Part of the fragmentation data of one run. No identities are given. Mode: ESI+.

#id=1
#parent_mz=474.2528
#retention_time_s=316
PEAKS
- 413.2145, 100
- 431.2229, 45
- 415.2133, 42
- 449.2364, 20
- 414.2100, 19
- 433.2233, 13
- 411.1998, 12
- 432.2231, 11
- 416.2159, 10
- 467.2453, 10
- 417.2114, 8
- 433.2630, 8
- 409.1876, 6
- 337.1589, 6

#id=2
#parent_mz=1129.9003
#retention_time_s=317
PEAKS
- 359.2947, 100
- 360.2985, 25
- 341.2840, 14
- 323.2736, 5

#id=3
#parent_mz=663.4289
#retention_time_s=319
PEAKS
- 663.4309, 100
- 229.1541, 12
- 622.0263, 6
- 151.0352, 1
- 284.8102, 1
- 661.3876, 1
- 115.9643, 1

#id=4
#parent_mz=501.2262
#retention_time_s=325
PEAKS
- 142.9387, 100
- 499.3743, 12
- 431.2441, 12
- 449.2580, 12
- 432.2426, 9
- 413.2389, 8
- 433.2646, 7
- 177.1288, 5

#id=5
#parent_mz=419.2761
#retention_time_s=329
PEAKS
- 419.2752, 100
- 277.0687, 26
- 417.2223, 18
- 129.0528, 13
- 293.1385, 6
- 278.0685, 5
- 339.1940, 4

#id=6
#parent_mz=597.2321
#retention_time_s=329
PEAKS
- 595.3825, 100
- 415.2129, 72
- 433.2255, 44
- 417.2086, 42
- 399.1827, 33
- 413.2029, 25
- 416.2190, 25
- 414.2158, 25
- 213.9322, 17
- 115.9645, 17
- 195.9203, 16
- 418.2128, 15
- 401.1775, 11
- 435.2214, 10

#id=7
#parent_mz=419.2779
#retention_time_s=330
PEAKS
- 419.2781, 100
- 339.2201, 10
- 277.0661, 8
- 417.2216, 8
- 129.0524, 6
- 321.2091, 6
- 321.1464, 4
- 137.0598, 3
- 133.0617, 3
- 393.1980, 3
- 357.2319, 3
- 142.0628, 2
- 383.3313, 2

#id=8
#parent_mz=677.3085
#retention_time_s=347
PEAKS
- 351.1569, 100
- 677.3100, 59
- 349.1427, 53
- 159.0417, 38
- 352.1618, 21
- 213.0899, 19
- 350.1438, 19
- 160.0450, 8
- 214.0950, 5

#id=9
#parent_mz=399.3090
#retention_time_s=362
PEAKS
- 399.3069, 100
- 115.9624, 12
- 117.9586, 8
- 116.9723, 4
- 311.2993, 3
- 119.9551, 3
- 133.9715, 2
- 131.9743, 2
- 329.9579, 2
- 393.9653, 2
- 217.1042, 2
- 149.9863, 2
- 248.9152, 2
- 373.8868, 1

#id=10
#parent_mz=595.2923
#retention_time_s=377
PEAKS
- 595.2922, 100
- 535.2703, 37
- 536.2789, 9
- 467.2781, 6
- 580.2659, 5
- 464.2552, 5
- 447.2171, 4
- 520.2487, 3
- 463.2490, 3
- 461.2405, 3
- 566.2522, 3
- 567.2972, 3
- 533.3023, 3
- 478.2713, 3

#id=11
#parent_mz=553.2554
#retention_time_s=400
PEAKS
- 553.2567, 100
- 550.6266, 79
- 551.6298, 32
- 419.1812, 8
- 551.2604, 5

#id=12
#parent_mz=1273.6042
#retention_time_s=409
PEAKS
- 637.3037, 100
- 638.3082, 35
- 581.2502, 27
- 659.2886, 9
- 582.2490, 8
- 660.2831, 5
- 393.0882, 4

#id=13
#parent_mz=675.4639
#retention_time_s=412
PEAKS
- 675.4654, 100
- 581.2479, 16
- 637.3060, 15
- 672.4277, 7
- 672.9423, 6
- 393.0941, 5
- 525.1930, 4
- 582.2505, 4
- 673.4335, 4

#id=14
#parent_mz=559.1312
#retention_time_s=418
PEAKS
- 559.1318, 100
- 557.4571, 4
- 301.2090, 4
- 357.0758, 3
- 283.0522, 2
- 225.0479, 2
- 268.9957, 2
- 173.0375, 2
- 109.1018, 2
- 224.0659, 2
- 281.1705, 2
- 557.3783, 2

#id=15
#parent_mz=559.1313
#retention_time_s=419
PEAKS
- 559.1310, 100
- 557.4552, 5
- 225.0383, 4
- 359.0644, 4
- 135.1163, 3
- 355.0671, 3
- 301.0454, 3
- 301.2122, 3

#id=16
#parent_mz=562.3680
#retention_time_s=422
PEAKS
- 562.3680, 100
- 559.1329, 37
- 560.1315, 35
- 559.4254, 10
- 282.2724, 8
- 560.4046, 6
- 123.0840, 5
- 311.2209, 5
- 309.2071, 5

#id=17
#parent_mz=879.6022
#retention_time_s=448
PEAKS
- 879.6030, 100
- 877.5818, 5

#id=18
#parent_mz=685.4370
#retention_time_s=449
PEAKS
- 685.4312, 100
- 642.1907, 6
- 641.1893, 5
- 357.2762, 3
- 355.2570, 3
- 643.1946, 3

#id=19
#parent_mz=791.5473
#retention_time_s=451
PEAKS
- 791.5508, 100
- 790.5688, 2
- 791.4363, 2

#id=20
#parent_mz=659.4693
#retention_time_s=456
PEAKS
- 659.4709, 100
- 495.2667, 62
- 551.3270, 44
- 607.3945, 36
- 439.2032, 25
- 496.2672, 11
- 136.0631, 7
- 657.4786, 7
- 239.0990, 6
- 621.4426, 5
- 283.2689, 5

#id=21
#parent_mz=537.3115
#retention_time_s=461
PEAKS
- 537.3103, 100
- 282.2794, 13
- 283.2847, 3
- 299.3070, 3
- 184.8862, 2
- 535.2606, 2
- 309.2875, 2
- 281.2936, 2
- 256.2682, 2
- 534.4240, 2
- 121.1026, 1

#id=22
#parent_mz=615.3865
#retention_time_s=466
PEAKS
- 199.0219, 100
- 615.3840, 78
- 337.2370, 40
- 613.4449, 19
- 339.2502, 19
- 594.4550, 19
- 613.3461, 13
- 477.9822, 13
- 223.0618, 12
- 181.0106, 11
- 266.9988, 11

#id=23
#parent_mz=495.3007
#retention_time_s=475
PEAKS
- 495.2992, 100
- 347.7943, 3
- 182.8996, 3

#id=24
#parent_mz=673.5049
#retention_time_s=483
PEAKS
- 673.5023, 100
- 355.2643, 32
- 671.4835, 16
- 670.5113, 9
- 356.2653, 7
- 357.2799, 6
- 161.1326, 5
- 391.2482, 5
- 97.1028, 5
- 320.2475, 4
- 163.1472, 4
- 227.1318, 4
- 184.8872, 4
- 147.1179, 4

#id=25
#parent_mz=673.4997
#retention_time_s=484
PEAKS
- 673.5026, 100
- 671.4891, 24
- 355.2595, 17
- 393.2651, 12
- 639.4665, 7
- 633.3885, 7
- 207.1405, 6
- 631.3808, 6
- 161.1280, 5
- 277.2181, 5
- 416.3167, 5
- 670.3243, 5
- 93.0693, 4

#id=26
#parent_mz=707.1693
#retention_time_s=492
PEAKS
- 707.1688, 100
- 357.0677, 5
- 355.0731, 4
- 223.0652, 3
- 356.0709, 3
- 359.0240, 2
- 301.0619, 2
- 373.0999, 2
- 371.1033, 2
- 360.0322, 2
- 281.0531, 2
- 225.0614, 2
- 361.0290, 2
- 705.4857, 2

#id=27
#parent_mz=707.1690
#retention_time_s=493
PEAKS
- 707.1688, 100
- 355.0717, 6
- 357.0705, 6
- 356.0730, 5
- 358.0726, 3
- 225.0611, 2
- 223.0647, 2
- 299.0648, 2
- 343.0170, 2
- 361.0279, 2
- 431.0905, 2
- 224.0613, 2
- 372.1013, 2
- 287.0119, 1

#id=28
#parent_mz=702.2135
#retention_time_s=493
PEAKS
- 355.0712, 100
- 223.0633, 48
- 356.0700, 41
- 341.0183, 39
- 299.0625, 36
- 281.0538, 33
- 429.0907, 32
- 285.0119, 32
- 371.1008, 29
- 359.0291, 29
- 416.3163, 23
- 357.0674, 23
- 267.0025, 23
- 225.0419, 15

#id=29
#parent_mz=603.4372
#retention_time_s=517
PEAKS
- 603.4354, 100
- 324.2041, 77
- 601.4224, 61
- 601.4807, 44
- 267.1355, 30
- 557.5038, 15
- 325.2053, 11
- 178.9994, 10
- 558.0175, 9
- 585.4896, 9
- 352.2625, 7
- 600.4736, 7
- 323.1863, 7
- 194.9997, 6

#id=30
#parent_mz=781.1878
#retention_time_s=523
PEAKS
- 781.1880, 100
- 357.0675, 9
- 356.0722, 7
- 355.0678, 7
- 301.0584, 4
- 371.1034, 4
- 283.0515, 4
- 625.4198, 4
- 372.0995, 4
- 281.0525, 4
- 299.0707, 4
- 224.0638, 3
- 223.0638, 3
- 358.0704, 3

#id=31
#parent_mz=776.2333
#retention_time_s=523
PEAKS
- 355.0703, 100
- 371.1005, 42
- 223.0637, 35
- 299.0637, 31
- 356.0721, 30
- 341.0175, 27
- 359.0287, 26
- 281.0512, 25
- 429.0894, 22
- 357.0658, 19
- 285.0097, 13
- 297.0800, 11
- 225.0428, 10
- 372.1033, 10

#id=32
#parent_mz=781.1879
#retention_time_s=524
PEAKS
- 781.1877, 100
- 357.0664, 10
- 356.0742, 10
- 355.0707, 9
- 281.0511, 6
- 223.0625, 6
- 299.0648, 5
- 361.0253, 4
- 373.0975, 4
- 431.0887, 4
- 301.0592, 3
- 300.0600, 3
- 358.0704, 3
- 283.0502, 3

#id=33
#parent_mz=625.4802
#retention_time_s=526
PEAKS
- 622.0290, 100
- 623.0323, 26
- 540.0066, 14
- 477.9886, 5
- 558.0169, 4

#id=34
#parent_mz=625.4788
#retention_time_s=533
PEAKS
- 622.0288, 100
- 623.0318, 26
- 540.0061, 14
- 477.9896, 6
- 558.0175, 4

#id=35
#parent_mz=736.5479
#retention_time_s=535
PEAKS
- 736.5453, 100
- 454.2922, 74
- 455.2977, 21
- 734.5231, 12
- 666.9202, 6
- 399.1887, 5
- 421.2270, 5

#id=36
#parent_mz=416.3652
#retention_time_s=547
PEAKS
- 151.0754, 100
- 191.1073, 22
- 150.0681, 21
- 416.3649, 21
- 152.0809, 18
- 177.0910, 9
- 123.0803, 5

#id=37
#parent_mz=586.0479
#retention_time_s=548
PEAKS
- 558.0169, 100
- 586.0516, 21
- 475.9933, 11
- 393.9716, 10
- 455.9889, 9
- 559.0170, 7
- 413.9867, 6
- 252.2735, 5
- 584.4714, 5
- 95.0874, 5
- 93.0708, 5

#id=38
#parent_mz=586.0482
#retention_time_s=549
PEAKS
- 558.0150, 100
- 586.0486, 32
- 475.9951, 13
- 559.0143, 13
- 393.9689, 8
- 455.9872, 7
- 106.0515, 7
- 137.0572, 7
- 352.9454, 6
- 331.9590, 6
- 411.9771, 5
- 557.9554, 5

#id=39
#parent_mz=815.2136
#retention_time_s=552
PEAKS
- 355.0703, 100
- 281.0507, 43
- 299.0620, 42
- 356.0708, 38
- 221.0846, 31
- 149.0455, 26
- 239.0951, 25
- 357.0695, 23
- 285.0098, 19
- 359.0286, 18
- 147.0652, 17
- 267.0003, 16
- 341.0195, 16
- 415.0385, 14

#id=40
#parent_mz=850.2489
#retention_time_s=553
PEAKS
- 355.0701, 100
- 356.0713, 37
- 371.1011, 27
- 429.0899, 24
- 223.0637, 24
- 299.0625, 21
- 281.0511, 21
- 341.0189, 19
- 359.0309, 18
- 357.0705, 16
- 285.0106, 11
- 297.0845, 10
- 445.1190, 9
- 266.9968, 9

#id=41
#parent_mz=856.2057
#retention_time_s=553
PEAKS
- 856.2082, 100
- 357.0661, 23
- 356.0716, 19
- 355.0732, 15
- 372.1043, 10
- 373.0990, 7
- 358.0696, 6
- 371.1033, 5
- 207.0326, 5
- 360.0301, 5
- 359.0222, 5
- 268.0048, 5
- 223.0653, 4
- 225.0604, 4

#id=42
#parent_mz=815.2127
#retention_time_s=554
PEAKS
- 355.0692, 100
- 356.0713, 55
- 281.0518, 47
- 299.0609, 33
- 221.0835, 30
- 341.0143, 28
- 147.0655, 27
- 239.0949, 26
- 149.0453, 23
- 266.9997, 22
- 282.0529, 20
- 359.0287, 20
- 285.0089, 19
- 357.0706, 19

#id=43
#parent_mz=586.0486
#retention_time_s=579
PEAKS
- 558.0178, 100
- 586.0490, 38
- 559.0206, 14
- 475.9932, 13
- 567.5544, 7
- 566.5548, 7
- 455.9819, 6
- 583.4811, 6
- 281.2977, 5

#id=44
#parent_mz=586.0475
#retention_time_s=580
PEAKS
- 558.0173, 100
- 586.0469, 26
- 475.9966, 20
- 559.0221, 15
- 455.9831, 7
- 393.9727, 7
- 494.0095, 6
- 476.9881, 5
- 298.3133, 5
- 123.0813, 5
